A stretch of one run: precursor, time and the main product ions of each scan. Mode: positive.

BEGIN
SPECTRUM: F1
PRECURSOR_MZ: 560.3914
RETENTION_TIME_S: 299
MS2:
171.1380 | 100,
558.3847 | 39,
541.3582 | 18,
172.1412 | 11,
133.0853 | 6,
542.3624 | 5,
89.0592 | 4,
177.1125 | 3,
560.3899 | 2
END

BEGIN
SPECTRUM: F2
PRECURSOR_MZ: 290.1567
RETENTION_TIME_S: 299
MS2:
290.1573 | 100,
171.1367 | 18,
227.1028 | 12,
251.0808 | 10,
174.0719 | 10,
152.0599 | 9,
161.0631 | 6,
163.0279 | 5,
139.0519 | 5,
207.0515 | 4
END

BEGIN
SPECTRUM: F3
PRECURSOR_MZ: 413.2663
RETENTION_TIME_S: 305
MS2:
413.2663 | 100,
171.1367 | 23,
127.1126 | 3,
411.2056 | 3,
172.1425 | 2,
410.7269 | 2,
89.0429 | 2,
173.1396 | 2,
410.7709 | 1,
411.7481 | 1
END

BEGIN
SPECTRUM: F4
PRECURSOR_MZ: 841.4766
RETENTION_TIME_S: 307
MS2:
841.4771 | 100,
837.5154 | 14,
171.1371 | 8,
781.3340 | 7,
100.8593 | 6,
706.8970 | 6,
199.1472 | 5,
172.1407 | 5,
353.3387 | 5,
453.1758 | 5
END

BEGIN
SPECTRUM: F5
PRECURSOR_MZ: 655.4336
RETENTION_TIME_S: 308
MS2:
371.2586 | 100,
389.2687 | 49,
325.2534 | 45,
655.4378 | 18,
372.2628 | 17,
353.2486 | 14,
390.2728 | 13,
147.1168 | 12,
326.2571 | 10,
335.2386 | 8
END

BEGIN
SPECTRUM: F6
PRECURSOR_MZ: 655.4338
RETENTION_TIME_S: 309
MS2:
371.2575 | 100,
325.2525 | 62,
389.2693 | 60,
372.2629 | 31,
353.2475 | 22,
655.4370 | 14,
98.9833 | 14,
390.2703 | 12,
326.2566 | 12,
147.1152 | 11
END

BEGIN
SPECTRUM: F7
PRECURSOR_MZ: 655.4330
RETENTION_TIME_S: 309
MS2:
371.2587 | 100,
389.2688 | 60,
325.2543 | 50,
372.2618 | 27,
655.4353 | 18,
98.9836 | 18,
353.2462 | 14,
390.2702 | 11,
326.2545 | 10,
147.1173 | 10
END

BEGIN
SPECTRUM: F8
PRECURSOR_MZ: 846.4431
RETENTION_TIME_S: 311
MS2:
415.2116 | 100,
119.0860 | 77,
432.2379 | 35,
135.0799 | 34,
437.1910 | 30,
416.2136 | 28,
281.1404 | 10,
433.2414 | 10,
417.2204 | 7,
843.3674 | 6
END

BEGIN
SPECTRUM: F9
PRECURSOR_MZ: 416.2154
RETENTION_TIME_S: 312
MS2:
119.0852 | 100,
135.0813 | 14,
120.0886 | 12,
281.1415 | 3,
129.0532 | 2
END

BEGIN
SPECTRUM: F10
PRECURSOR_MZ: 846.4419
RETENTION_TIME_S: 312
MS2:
415.2131 | 100,
135.0810 | 39,
432.2383 | 38,
119.0867 | 32,
437.1977 | 29,
416.2167 | 24,
281.1382 | 17,
120.0882 | 10,
95.0838 | 6,
746.4885 | 6
END

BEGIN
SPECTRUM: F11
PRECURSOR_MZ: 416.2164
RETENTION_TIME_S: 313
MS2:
119.0857 | 100,
135.0812 | 15,
120.0881 | 12,
133.0622 | 9,
397.3112 | 7,
107.0865 | 5,
87.0450 | 4,
134.1046 | 4,
136.0819 | 4,
284.1499 | 4
END

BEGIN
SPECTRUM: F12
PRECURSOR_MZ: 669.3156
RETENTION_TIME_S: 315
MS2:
357.1461 | 100,
343.1338 | 20,
358.1457 | 18,
666.3580 | 18,
323.2490 | 13,
89.0606 | 12,
375.1510 | 12,
489.3434 | 12,
628.2581 | 8,
474.9670 | 8
END

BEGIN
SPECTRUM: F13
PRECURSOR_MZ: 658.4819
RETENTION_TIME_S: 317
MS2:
117.0905 | 100,
175.1344 | 52,
233.1741 | 30,
291.2152 | 24,
658.4730 | 19,
253.2157 | 14,
349.2579 | 14,
357.1392 | 12,
655.3287 | 12,
149.1330 | 10
END

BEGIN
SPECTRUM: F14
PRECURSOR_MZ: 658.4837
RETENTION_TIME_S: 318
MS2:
175.1331 | 100,
117.0903 | 49,
233.1721 | 22,
185.1543 | 22,
291.2190 | 19,
407.3169 | 15,
87.0421 | 13,
89.0611 | 12,
658.4927 | 12,
595.3170 | 11
END

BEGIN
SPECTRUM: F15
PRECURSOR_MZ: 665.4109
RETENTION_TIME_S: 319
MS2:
665.4095 | 100,
357.1487 | 21,
662.4138 | 13,
339.2498 | 12,
321.2387 | 10,
663.4178 | 9,
661.4122 | 8,
133.0836 | 6,
281.1721 | 5,
341.2658 | 5
END

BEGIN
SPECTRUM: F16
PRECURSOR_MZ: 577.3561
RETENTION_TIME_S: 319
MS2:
577.3544 | 100,
575.3816 | 21,
574.3812 | 12,
80.9457 | 10,
553.8812 | 8,
120.0883 | 8,
168.1035 | 8,
397.2308 | 8,
575.3336 | 7,
541.1227 | 7
END

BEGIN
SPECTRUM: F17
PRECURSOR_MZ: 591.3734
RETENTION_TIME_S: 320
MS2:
591.3771 | 100,
589.3574 | 56,
80.0530 | 11,
487.3155 | 10,
177.1133 | 8,
291.2062 | 7,
232.1302 | 6,
415.2045 | 6,
589.2991 | 5,
546.3864 | 5
END

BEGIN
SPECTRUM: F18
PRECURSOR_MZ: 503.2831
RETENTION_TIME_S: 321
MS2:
503.2841 | 100,
435.1521 | 13,
501.2982 | 13,
133.0869 | 12,
87.0434 | 11,
440.1563 | 8,
501.2269 | 8,
399.2387 | 7,
501.2567 | 7,
177.1410 | 7
END

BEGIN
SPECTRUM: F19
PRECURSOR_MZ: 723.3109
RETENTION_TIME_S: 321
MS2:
721.4384 | 100,
723.3200 | 62,
663.3077 | 25,
321.2434 | 23,
281.1876 | 19,
643.3428 | 18,
98.0676 | 16,
261.2214 | 15,
604.3102 | 15,
515.7480 | 14
END

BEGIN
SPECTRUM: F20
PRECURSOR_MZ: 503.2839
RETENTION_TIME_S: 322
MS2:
503.2821 | 100,
501.2985 | 25,
457.2705 | 14,
501.7782 | 12,
427.2452 | 11,
187.1492 | 11,
135.1129 | 10,
81.0724 | 9,
451.2087 | 9,
247.1815 | 9
END

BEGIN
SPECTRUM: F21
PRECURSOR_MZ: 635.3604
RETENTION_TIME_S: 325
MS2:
635.3607 | 100,
269.2108 | 4,
632.3721 | 4,
199.1429 | 3,
557.2921 | 3,
331.1896 | 2,
124.0838 | 2,
227.1989 | 2,
171.1389 | 2,
327.1929 | 2
END

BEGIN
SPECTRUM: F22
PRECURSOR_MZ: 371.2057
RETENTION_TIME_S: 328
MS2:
371.2048 | 100,
95.0847 | 2,
159.0978 | 1,
351.0964 | 1,
187.1540 | 1,
334.2024 | 1,
147.1178 | 1,
369.1994 | 1,
173.1421 | 1,
201.0853 | 1
END

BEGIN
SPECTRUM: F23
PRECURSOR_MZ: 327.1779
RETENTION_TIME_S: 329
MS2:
327.1761 | 100,
91.0529 | 8,
185.0275 | 6,
125.0919 | 5,
247.1062 | 5,
123.1240 | 5,
209.1591 | 5,
217.1112 | 5,
207.1739 | 4,
285.1603 | 4
END

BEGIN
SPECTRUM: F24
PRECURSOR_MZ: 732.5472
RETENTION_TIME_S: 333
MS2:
732.5529 | 100,
117.0930 | 33,
131.0691 | 23,
274.1886 | 17,
419.1732 | 17,
89.0565 | 15,
579.3947 | 14,
133.0808 | 14,
177.1172 | 13,
609.2780 | 12
END

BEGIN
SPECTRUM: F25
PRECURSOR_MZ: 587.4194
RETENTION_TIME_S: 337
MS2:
199.1695 | 100,
569.3905 | 16,
200.1728 | 14,
587.4197 | 12,
570.3934 | 5,
133.0863 | 5,
89.0593 | 4,
177.1130 | 3
END

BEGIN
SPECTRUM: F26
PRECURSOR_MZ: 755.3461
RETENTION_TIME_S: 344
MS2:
755.3521 | 100,
753.3630 | 53,
695.3300 | 25,
693.3453 | 17,
696.3392 | 14,
635.3008 | 13,
133.0896 | 13,
694.3420 | 12,
385.1770 | 12,
751.4940 | 10
END

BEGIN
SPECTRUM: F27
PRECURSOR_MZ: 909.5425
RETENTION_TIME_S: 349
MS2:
909.5379 | 100,
171.1375 | 13,
215.1225 | 11,
907.5570 | 10,
905.5729 | 9,
906.5806 | 6,
611.2878 | 5,
519.8154 | 5,
906.6258 | 5,
907.4393 | 5
END

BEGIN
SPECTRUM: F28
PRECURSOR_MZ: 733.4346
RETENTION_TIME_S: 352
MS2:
733.4381 | 100,
253.1980 | 10,
133.0848 | 5,
373.2372 | 5,
171.1367 | 4,
731.5172 | 4,
172.1406 | 4,
433.2557 | 4,
145.1002 | 3,
673.3556 | 3
END

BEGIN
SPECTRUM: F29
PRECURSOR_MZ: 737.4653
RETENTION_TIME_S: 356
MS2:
737.4634 | 100,
735.4810 | 29,
734.4648 | 22,
733.4672 | 14,
89.0601 | 6,
213.1876 | 5,
177.1118 | 4,
561.3420 | 4,
386.1821 | 4,
735.9160 | 3
END

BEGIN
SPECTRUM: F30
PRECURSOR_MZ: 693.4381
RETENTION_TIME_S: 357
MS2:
693.4398 | 100,
690.4495 | 35,
691.4537 | 19,
689.4371 | 7,
199.1487 | 7,
635.3286 | 7,
577.2955 | 5,
159.1142 | 5,
255.2134 | 5,
145.0992 | 5
END

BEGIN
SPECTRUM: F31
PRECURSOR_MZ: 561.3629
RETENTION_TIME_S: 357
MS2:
561.3608 | 100,
558.3715 | 12,
558.3391 | 10,
559.3799 | 6,
177.1131 | 5,
89.0604 | 5,
375.1973 | 4,
559.3408 | 3,
232.1300 | 2,
353.0917 | 2
END

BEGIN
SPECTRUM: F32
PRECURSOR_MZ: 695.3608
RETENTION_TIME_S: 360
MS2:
695.3563 | 100,
575.3210 | 26,
637.3224 | 24,
692.4648 | 23,
693.4362 | 23,
577.3007 | 21,
455.2812 | 19,
133.0874 | 19,
517.2742 | 16,
457.2527 | 15
END

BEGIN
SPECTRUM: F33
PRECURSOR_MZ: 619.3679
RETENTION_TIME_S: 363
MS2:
619.3684 | 100,
540.0061 | 60,
477.9926 | 18,
245.9372 | 18,
393.9713 | 18,
558.0158 | 18,
475.9962 | 16,
455.9884 | 15,
269.9376 | 13,
351.9607 | 13
END

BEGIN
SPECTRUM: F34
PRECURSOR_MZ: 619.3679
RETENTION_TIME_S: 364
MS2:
619.3666 | 100,
540.0047 | 50,
245.9354 | 20,
477.9865 | 17,
393.9727 | 16,
455.9886 | 16,
558.0185 | 15,
475.9968 | 14,
351.9612 | 14,
287.9482 | 12
END

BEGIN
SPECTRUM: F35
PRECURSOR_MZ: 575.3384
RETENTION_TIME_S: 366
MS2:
575.3422 | 100,
133.0856 | 13,
89.0601 | 10,
121.0635 | 9,
155.1022 | 6,
200.1687 | 6,
177.1111 | 5,
573.3398 | 5,
247.2051 | 4,
451.2302 | 4
END

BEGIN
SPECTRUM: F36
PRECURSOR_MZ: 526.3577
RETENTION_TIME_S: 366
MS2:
199.1706 | 100,
526.3578 | 39,
465.2448 | 14,
200.1726 | 13,
523.2996 | 13,
133.0827 | 9,
524.3014 | 7,
203.1818 | 7,
165.0916 | 6,
331.2454 | 5
END

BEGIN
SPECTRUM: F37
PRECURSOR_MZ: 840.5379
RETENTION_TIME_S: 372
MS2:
840.5375 | 100,
227.2005 | 3,
837.5020 | 3,
639.3578 | 3,
228.2042 | 3,
836.5857 | 2,
838.0053 | 2,
838.5067 | 1
END

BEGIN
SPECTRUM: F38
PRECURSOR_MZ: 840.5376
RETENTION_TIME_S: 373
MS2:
840.5368 | 100,
227.1996 | 4,
836.5898 | 3,
228.2051 | 3,
639.3560 | 2,
837.5858 | 1,
838.0091 | 1
END

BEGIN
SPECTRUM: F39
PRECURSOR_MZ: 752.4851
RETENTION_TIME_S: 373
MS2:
752.4858 | 100,
551.3044 | 3,
133.0857 | 2,
228.2054 | 2,
749.9581 | 2,
749.4487 | 2,
227.1999 | 1,
89.0587 | 1
END

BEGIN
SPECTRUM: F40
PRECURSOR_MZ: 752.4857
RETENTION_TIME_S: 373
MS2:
752.4852 | 100,
551.3048 | 3,
227.2015 | 2,
228.2045 | 1
END

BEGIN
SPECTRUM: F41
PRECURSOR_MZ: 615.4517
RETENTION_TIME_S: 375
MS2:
227.2013 | 100,
615.4520 | 20,
597.4219 | 18,
228.2043 | 16,
598.4258 | 6,
133.0860 | 6,
89.0590 | 5,
177.1124 | 3
END

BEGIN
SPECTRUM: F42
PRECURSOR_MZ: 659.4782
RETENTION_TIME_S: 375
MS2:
227.2013 | 100,
228.2047 | 16,
659.4774 | 15,
641.4482 | 10,
133.0858 | 6,
89.0594 | 5,
642.4540 | 3,
177.1123 | 2,
597.4243 | 2
END

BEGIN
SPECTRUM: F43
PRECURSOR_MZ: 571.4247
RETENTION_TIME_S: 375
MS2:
227.2012 | 100,
553.3951 | 16,
228.2044 | 15,
571.4251 | 10,
554.3988 | 5,
133.0859 | 4,
89.0593 | 3,
177.1120 | 2
END

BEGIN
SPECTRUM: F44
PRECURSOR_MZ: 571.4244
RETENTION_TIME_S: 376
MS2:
227.2012 | 100,
553.3957 | 20,
228.2044 | 17,
571.4257 | 13,
554.3987 | 7,
133.0860 | 4,
89.0590 | 4,
177.1117 | 3
END

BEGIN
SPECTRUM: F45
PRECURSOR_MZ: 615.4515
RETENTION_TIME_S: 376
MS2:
227.2012 | 100,
228.2046 | 18,
615.4517 | 14,
597.4224 | 14,
133.0857 | 5,
598.4247 | 4,
89.0590 | 4,
177.1130 | 3,
553.3957 | 2
END

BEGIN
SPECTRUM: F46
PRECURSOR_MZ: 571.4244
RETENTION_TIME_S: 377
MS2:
227.2010 | 100,
228.2041 | 17,
553.3945 | 16,
571.4242 | 10,
554.3988 | 6,
133.0856 | 4,
89.0593 | 3
END

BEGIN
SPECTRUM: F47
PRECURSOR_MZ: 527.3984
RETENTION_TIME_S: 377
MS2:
227.2008 | 100,
228.2043 | 16,
509.3693 | 15,
510.3735 | 4,
527.3973 | 4,
133.0857 | 3,
89.0592 | 3,
229.2073 | 2
END

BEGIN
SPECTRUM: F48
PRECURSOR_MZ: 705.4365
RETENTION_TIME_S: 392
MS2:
705.4380 | 100,
703.4200 | 13,
227.1989 | 7,
703.4702 | 6,
343.2665 | 6,
702.5049 | 5,
171.1360 | 5,
703.5114 | 4,
702.4125 | 3,
179.1824 | 3
END

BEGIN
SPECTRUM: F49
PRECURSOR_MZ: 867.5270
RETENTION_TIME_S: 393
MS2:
867.5316 | 100,
865.5435 | 10,
863.5718 | 10,
227.2029 | 9,
864.5516 | 8,
863.5284 | 6,
864.4997 | 5,
228.2040 | 5,
325.2736 | 4,
807.4189 | 2
END

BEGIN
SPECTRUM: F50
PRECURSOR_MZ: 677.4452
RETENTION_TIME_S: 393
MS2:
677.4440 | 100,
675.4581 | 28,
674.4536 | 21,
675.3922 | 16,
675.9099 | 7,
119.0826 | 4,
559.3086 | 4,
89.0584 | 3,
107.0840 | 3,
673.4431 | 3
END

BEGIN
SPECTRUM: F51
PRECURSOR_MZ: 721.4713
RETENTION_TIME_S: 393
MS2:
721.4730 | 100,
719.4819 | 35,
718.4832 | 23,
717.4703 | 16,
665.3556 | 15,
643.3666 | 11,
718.4319 | 9,
545.3079 | 8,
719.9298 | 8,
135.1143 | 7
END

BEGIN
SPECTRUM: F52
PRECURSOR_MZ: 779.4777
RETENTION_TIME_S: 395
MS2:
779.4775 | 100,
777.4949 | 13,
775.4877 | 5,
776.5134 | 5,
227.1988 | 5,
228.2048 | 3,
89.0592 | 2,
325.2722 | 2,
133.0833 | 1,
723.3922 | 1
END

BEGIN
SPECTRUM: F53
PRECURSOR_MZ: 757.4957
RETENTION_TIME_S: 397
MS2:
227.2007 | 100,
325.2740 | 16,
755.4199 | 10,
228.2071 | 9,
754.4124 | 8,
89.0607 | 6,
205.1060 | 6,
133.0842 | 5,
326.2827 | 4,
757.4901 | 4
END

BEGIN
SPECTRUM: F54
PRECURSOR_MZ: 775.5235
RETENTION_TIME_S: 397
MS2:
227.2009 | 100,
775.5223 | 20,
228.2064 | 15,
733.4764 | 2,
255.2322 | 2
END

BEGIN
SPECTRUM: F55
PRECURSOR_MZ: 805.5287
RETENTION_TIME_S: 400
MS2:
805.5290 | 100,
729.4082 | 5,
802.5753 | 4,
803.5031 | 4,
307.2585 | 3,
176.1512 | 3,
89.0581 | 3,
751.3835 | 2,
325.2381 | 2,
749.3933 | 2
END

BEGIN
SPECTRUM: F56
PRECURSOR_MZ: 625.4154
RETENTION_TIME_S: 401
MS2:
622.0276 | 100,
227.2012 | 52,
623.0322 | 34,
228.2041 | 9,
540.0035 | 7,
245.9382 | 4,
477.9869 | 4,
269.9366 | 4,
393.9702 | 4,
247.9328 | 3
END

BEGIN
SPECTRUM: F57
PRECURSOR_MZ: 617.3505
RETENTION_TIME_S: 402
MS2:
617.3532 | 100,
540.0070 | 14,
255.2317 | 13,
246.9234 | 9,
245.9357 | 9,
331.9556 | 9,
227.2000 | 8,
614.3781 | 8,
477.9932 | 8,
545.3303 | 8
END

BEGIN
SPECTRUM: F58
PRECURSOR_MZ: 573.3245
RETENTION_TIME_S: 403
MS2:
573.3248 | 100,
255.2322 | 17,
501.3060 | 12,
227.1989 | 6,
89.0591 | 6,
319.1398 | 6,
502.3087 | 5,
228.2020 | 4,
133.0868 | 3,
443.2998 | 3
END

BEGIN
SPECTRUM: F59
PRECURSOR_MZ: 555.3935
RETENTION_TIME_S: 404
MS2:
227.2009 | 100,
555.3894 | 16,
228.2037 | 16,
255.2313 | 12,
509.3681 | 4,
89.0583 | 3,
133.0850 | 3,
256.2347 | 2
END

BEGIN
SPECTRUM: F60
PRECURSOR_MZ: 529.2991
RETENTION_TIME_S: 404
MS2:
529.2972 | 100,
255.2315 | 47,
457.2794 | 16,
133.0853 | 6,
256.2337 | 5,
227.1981 | 4,
232.1279 | 4,
458.2812 | 3,
303.1011 | 3,
89.0593 | 3
END

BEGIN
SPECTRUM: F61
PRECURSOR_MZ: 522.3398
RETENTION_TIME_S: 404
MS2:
255.2313 | 100,
227.1997 | 39,
89.0593 | 21,
256.2361 | 15,
325.2774 | 14,
177.1129 | 9,
326.2772 | 6,
87.0421 | 6,
520.3108 | 6,
228.2071 | 5
END

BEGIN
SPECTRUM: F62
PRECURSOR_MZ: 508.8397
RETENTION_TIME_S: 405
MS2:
227.2010 | 100,
255.2319 | 68,
228.2037 | 17,
256.2352 | 11,
89.0594 | 9,
177.1142 | 7,
133.0853 | 7,
500.3246 | 3,
465.3346 | 3,
507.2958 | 3
END

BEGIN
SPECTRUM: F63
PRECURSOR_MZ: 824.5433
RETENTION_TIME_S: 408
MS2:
824.5440 | 100,
255.2317 | 3,
256.2369 | 2,
595.3289 | 2,
820.5922 | 2
END

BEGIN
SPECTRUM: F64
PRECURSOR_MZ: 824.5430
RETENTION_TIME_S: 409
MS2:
824.5436 | 100,
820.5898 | 3,
595.3331 | 2,
255.2334 | 2,
256.2361 | 2
END

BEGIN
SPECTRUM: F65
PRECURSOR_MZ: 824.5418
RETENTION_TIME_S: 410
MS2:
824.5430 | 100,
255.2325 | 3,
820.5864 | 3,
595.3331 | 3,
256.2357 | 2,
821.5855 | 1
END

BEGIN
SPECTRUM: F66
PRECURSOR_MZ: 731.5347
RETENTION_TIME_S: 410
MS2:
255.2322 | 100,
731.5346 | 20,
256.2351 | 18,
713.5042 | 8,
133.0854 | 6,
89.0593 | 5,
177.1121 | 3,
714.5090 | 2,
507.2773 | 2
END

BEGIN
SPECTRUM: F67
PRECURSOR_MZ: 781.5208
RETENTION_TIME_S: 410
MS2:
779.5139 | 100,
781.5208 | 11
END

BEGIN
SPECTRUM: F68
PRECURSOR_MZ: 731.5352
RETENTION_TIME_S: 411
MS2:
255.2321 | 100,
731.5350 | 32,
256.2357 | 18,
713.5044 | 11,
133.0857 | 6,
89.0592 | 5,
714.5081 | 4,
507.2783 | 3,
177.1119 | 3
END

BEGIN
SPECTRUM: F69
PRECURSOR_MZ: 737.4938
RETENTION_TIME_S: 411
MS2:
735.4869 | 100,
737.4940 | 11
END

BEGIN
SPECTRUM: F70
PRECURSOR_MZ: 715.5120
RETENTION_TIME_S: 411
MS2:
255.2320 | 100,
256.2355 | 19,
713.5048 | 13,
133.0854 | 7,
89.0589 | 5,
177.1117 | 4,
387.3108 | 3
END

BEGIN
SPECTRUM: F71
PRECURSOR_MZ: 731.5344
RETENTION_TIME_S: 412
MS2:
255.2324 | 100,
731.5341 | 22,
256.2360 | 18,
713.5065 | 9,
133.0860 | 6,
89.0593 | 5,
714.5132 | 3,
177.1121 | 3,
507.2799 | 2
END

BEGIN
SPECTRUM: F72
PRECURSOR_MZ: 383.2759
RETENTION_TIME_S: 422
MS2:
383.2722 | 100,
381.2703 | 9,
227.2029 | 7,
91.0551 | 5,
243.2096 | 4,
322.2531 | 4,
381.7184 | 4,
176.1180 | 4,
179.7789 | 3,
338.3431 | 3
END

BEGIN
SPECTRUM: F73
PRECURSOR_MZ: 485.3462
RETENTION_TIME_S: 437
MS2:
485.3412 | 100,
483.2877 | 6,
153.0747 | 4,
483.3590 | 4,
185.1603 | 3,
279.7057 | 3,
148.8917 | 3,
205.1635 | 3,
281.2373 | 3,
141.0903 | 3
END

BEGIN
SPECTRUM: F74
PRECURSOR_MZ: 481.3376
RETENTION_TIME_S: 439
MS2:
283.2639 | 100,
284.2681 | 27,
133.0858 | 25,
89.0587 | 22,
177.1109 | 7,
87.0432 | 5,
265.1655 | 4,
221.1400 | 4,
479.3398 | 4,
95.0838 | 3
END

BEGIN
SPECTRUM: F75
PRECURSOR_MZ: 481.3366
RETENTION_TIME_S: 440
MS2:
283.2638 | 100,
133.0858 | 21,
284.2669 | 20,
89.0589 | 18,
177.1120 | 11,
155.0996 | 3,
95.0851 | 3,
221.1361 | 3,
239.2359 | 2
END

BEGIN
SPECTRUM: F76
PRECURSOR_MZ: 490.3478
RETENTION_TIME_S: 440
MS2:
283.2632 | 100,
284.2664 | 17,
133.0856 | 9,
488.2992 | 8,
89.0588 | 8,
255.2327 | 6,
488.7950 | 3,
239.2353 | 3,
177.1116 | 3,
144.0773 | 2
END

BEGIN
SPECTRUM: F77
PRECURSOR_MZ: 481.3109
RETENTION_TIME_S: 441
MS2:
481.3071 | 100,
283.2629 | 92,
133.0856 | 26,
284.2675 | 21,
89.0597 | 19,
177.1120 | 14,
221.1383 | 5,
239.2369 | 3,
155.0988 | 3,
87.0425 | 3
END

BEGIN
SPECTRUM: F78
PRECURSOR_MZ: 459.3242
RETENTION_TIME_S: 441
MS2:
283.2637 | 100,
89.0592 | 27,
133.0851 | 24,
284.2656 | 21,
177.1105 | 11,
221.1386 | 5,
155.0977 | 4,
87.0444 | 2,
265.1613 | 2,
199.1259 | 2
END

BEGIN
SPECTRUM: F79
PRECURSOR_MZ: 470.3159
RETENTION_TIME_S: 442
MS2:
283.2637 | 100,
284.2664 | 22,
133.0852 | 11,
239.2356 | 9,
89.0598 | 5,
95.0856 | 4,
285.2686 | 4,
177.1114 | 4,
81.0694 | 3,
166.0923 | 3
END

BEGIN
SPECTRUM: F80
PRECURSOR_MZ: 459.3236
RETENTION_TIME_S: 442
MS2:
283.2638 | 100,
133.0853 | 24,
89.0591 | 18,
284.2671 | 15,
177.1124 | 12,
221.1399 | 4,
239.2335 | 3,
87.0447 | 3,
95.0862 | 2,
124.0806 | 2
END

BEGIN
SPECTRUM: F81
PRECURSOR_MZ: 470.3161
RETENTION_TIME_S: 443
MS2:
283.2637 | 100,
284.2676 | 23,
239.2372 | 9,
89.0586 | 5,
85.0996 | 5,
210.1184 | 5,
133.0866 | 5,
166.0905 | 4,
83.0856 | 4,
109.1031 | 3
END

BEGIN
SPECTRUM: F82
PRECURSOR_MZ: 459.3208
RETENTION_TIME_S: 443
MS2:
283.2631 | 100,
133.0867 | 29,
89.0585 | 20,
284.2692 | 17,
177.1113 | 14,
87.0430 | 4,
239.2334 | 4,
85.0994 | 4,
221.1362 | 3,
155.1009 | 3
END

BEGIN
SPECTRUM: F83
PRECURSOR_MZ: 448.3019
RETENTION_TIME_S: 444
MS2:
283.2628 | 100,
284.2676 | 18,
239.2374 | 16,
255.2299 | 11,
98.9844 | 9,
183.1753 | 7,
137.1326 | 5,
240.2415 | 4,
109.1015 | 4,
281.1554 | 4
END

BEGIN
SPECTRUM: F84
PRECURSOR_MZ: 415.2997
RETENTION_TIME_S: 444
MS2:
283.2650 | 100,
133.0850 | 40,
89.0576 | 26,
284.2675 | 18,
177.1124 | 15,
85.1011 | 7,
137.1364 | 5,
221.1378 | 5,
239.2413 | 5,
125.1326 | 5
END

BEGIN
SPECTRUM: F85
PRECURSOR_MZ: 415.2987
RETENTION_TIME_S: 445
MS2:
283.2626 | 100,
89.0600 | 65,
133.0844 | 37,
177.1121 | 23,
155.0987 | 21,
284.2634 | 18,
97.1030 | 10,
239.2445 | 6,
412.7567 | 6,
240.2390 | 5
END

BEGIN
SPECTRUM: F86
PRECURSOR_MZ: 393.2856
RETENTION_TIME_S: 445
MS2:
283.2639 | 100,
89.0583 | 46,
284.2703 | 19,
87.0455 | 11,
133.0880 | 11,
131.0685 | 8,
155.1082 | 8,
109.0985 | 7,
177.1109 | 7,
84.0894 | 7
END

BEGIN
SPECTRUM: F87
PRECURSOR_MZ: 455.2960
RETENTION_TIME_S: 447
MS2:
455.2973 | 100,
120.0840 | 17,
194.9081 | 9,
436.3243 | 8,
95.0861 | 7,
161.0976 | 7,
218.0190 | 7,
311.3142 | 7,
452.3814 | 7,
271.2437 | 6
END

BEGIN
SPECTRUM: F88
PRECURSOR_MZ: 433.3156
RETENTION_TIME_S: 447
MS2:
255.2324 | 100,
256.2357 | 13,
98.9820 | 12,
283.2569 | 9,
172.9984 | 6,
374.2205 | 6,
117.0514 | 6,
405.3266 | 6,
373.2184 | 5,
200.1649 | 5
END

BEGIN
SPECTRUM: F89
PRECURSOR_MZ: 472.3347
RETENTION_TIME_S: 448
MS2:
309.2817 | 100,
470.3037 | 34,
102.0663 | 21,
469.3170 | 21,
177.1140 | 20,
89.0575 | 12,
310.2821 | 12,
221.1381 | 11,
133.0348 | 8,
87.0413 | 8
END

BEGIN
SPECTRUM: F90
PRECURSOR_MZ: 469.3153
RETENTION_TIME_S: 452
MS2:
469.3179 | 100,
283.2644 | 26,
466.5340 | 25,
467.5422 | 8,
467.2979 | 7,
107.0780 | 6,
264.1252 | 6,
124.0800 | 5,
282.2460 | 5,
200.0095 | 4
END

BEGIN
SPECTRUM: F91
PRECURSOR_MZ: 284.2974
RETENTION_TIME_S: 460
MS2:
284.2949 | 100,
107.0840 | 7,
247.2308 | 6,
243.2769 | 6,
261.2391 | 6,
282.3069 | 5
END

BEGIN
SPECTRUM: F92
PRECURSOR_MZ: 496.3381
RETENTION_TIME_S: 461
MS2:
494.5632 | 100,
496.3347 | 87,
171.1412 | 26,
283.2365 | 17,
486.3543 | 16,
233.1662 | 16,
78.0408 | 13,
256.2407 | 13,
109.0872 | 12,
89.0562 | 12
END

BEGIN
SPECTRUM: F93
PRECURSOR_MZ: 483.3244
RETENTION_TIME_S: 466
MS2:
481.3477 | 100,
483.3315 | 88,
480.5491 | 11,
240.1595 | 9,
481.2591 | 8,
168.9953 | 7,
361.3040 | 7,
480.9364 | 6,
237.1405 | 6,
241.1834 | 6
END

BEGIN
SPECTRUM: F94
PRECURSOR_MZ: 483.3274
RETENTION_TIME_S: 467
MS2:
481.3503 | 100,
481.5521 | 14,
433.9602 | 11,
480.5527 | 10,
481.2828 | 9,
284.8961 | 7,
109.1062 | 7,
199.1642 | 6,
307.2731 | 6,
149.0675 | 6
END

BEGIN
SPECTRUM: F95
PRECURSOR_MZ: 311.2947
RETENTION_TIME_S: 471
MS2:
311.2976 | 100,
237.8806 | 10,
255.0684 | 9,
83.0857 | 8,
309.2790 | 8,
291.2577 | 8,
309.1278 | 7,
87.0427 | 6,
167.0380 | 5,
231.2103 | 5
END

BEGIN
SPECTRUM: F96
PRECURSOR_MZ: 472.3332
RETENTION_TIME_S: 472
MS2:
171.1398 | 100,
227.2000 | 90,
199.1709 | 69,
133.0876 | 40,
470.3547 | 36,
469.3483 | 31,
172.1407 | 25,
81.0670 | 15,
289.2859 | 15,
349.2893 | 14
END

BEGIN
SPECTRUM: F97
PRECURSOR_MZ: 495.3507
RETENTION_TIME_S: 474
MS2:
311.2947 | 100,
133.0854 | 26,
89.0591 | 26,
312.2982 | 25,
177.1123 | 18,
221.1389 | 6,
87.0433 | 3,
313.3005 | 3,
131.0697 | 3,
155.0990 | 3
END

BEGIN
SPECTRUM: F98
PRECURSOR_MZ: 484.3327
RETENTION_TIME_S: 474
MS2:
311.2945 | 100,
312.2952 | 15,
89.0596 | 6,
267.2681 | 6,
85.1016 | 5,
166.0893 | 5,
144.0765 | 4,
95.0853 | 4,
133.0837 | 3,
268.2724 | 3
END

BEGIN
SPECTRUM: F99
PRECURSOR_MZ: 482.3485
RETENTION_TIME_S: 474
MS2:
311.2952 | 100,
312.3006 | 28,
133.0855 | 8,
89.0584 | 7,
177.1090 | 6,
267.2703 | 5,
188.1027 | 5,
95.0849 | 4,
311.2463 | 3,
85.1016 | 3
END

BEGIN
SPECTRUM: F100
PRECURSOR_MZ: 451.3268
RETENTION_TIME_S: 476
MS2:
311.2947 | 100,
133.0845 | 35,
89.0592 | 34,
312.2988 | 22,
177.1127 | 18,
221.1404 | 8,
313.3035 | 6,
267.2662 | 5,
85.1005 | 4,
134.0886 | 4
END

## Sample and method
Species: Homo sapiens
Acquired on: maXis impact HD
Method: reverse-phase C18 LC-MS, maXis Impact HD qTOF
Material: stool (fecal swab)
Extract: 90% ethanol-water
Title: American Gut Phase 1 - Metabolomics
Accession: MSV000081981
